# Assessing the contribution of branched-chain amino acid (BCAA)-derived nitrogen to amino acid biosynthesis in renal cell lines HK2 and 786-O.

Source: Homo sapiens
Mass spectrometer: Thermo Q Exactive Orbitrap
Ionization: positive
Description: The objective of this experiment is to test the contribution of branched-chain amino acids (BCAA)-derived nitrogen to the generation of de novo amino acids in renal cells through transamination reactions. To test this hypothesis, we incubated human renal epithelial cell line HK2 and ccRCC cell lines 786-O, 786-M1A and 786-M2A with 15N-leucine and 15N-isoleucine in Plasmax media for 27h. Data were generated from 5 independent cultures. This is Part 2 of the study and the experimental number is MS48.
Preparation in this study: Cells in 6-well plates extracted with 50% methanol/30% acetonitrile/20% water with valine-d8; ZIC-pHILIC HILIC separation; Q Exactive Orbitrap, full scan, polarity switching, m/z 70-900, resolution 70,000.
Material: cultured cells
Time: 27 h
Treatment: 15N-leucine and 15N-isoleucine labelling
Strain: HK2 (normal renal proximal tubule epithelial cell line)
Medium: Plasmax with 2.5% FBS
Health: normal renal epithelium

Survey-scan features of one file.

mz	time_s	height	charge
307.082	743	1.4e5	-
138.066	743	1.0e5	-
550.819	745	1.3e5	-
580.781	745	1.1e5	-
166.143	745	9.8e4	-
126.055	746	9.5e4	-
589.042	747	5.4e5	1
406.005	747	1.9e5	-
184.066	747	1.8e5	-
183.101	747	1.1e5	-
639.122	747	1.0e5	-
176.961	748	5.5e5	-
177.050	748	5.2e5	-
391.283	748	4.8e5	-
567.060	748	2.0e5	-
280.164	748	1.5e5	-
166.097	748	1.4e5	-
202.107	748	1.1e5	-
212.081	748	1.1e5	-
206.102	748	1.0e5	-
134.044	750	5.6e5	-
260.196	750	3.9e5	-
423.032	750	1.8e5	-
611.023	750	1.6e5	-
178.047	750	1.3e5	-
712.646	751	2.1e5	-
135.041	751	1.4e5	-
244.117	751	1.2e5	-
151.111	751	1.1e5	-
159.039	751	9.8e4	-
226.106	752	1.1e5	-
144.989	752	1.1e5	-
123.964	753	1.3e5	-
158.081	755	1.8e5	-
215.163	755	1.1e5	-
101.071	756	1.3e6	-
258.662	756	8.0e5	2
291.129	756	2.5e5	-
144.988	756	2.5e5	-
144.976	756	2.3e5	-
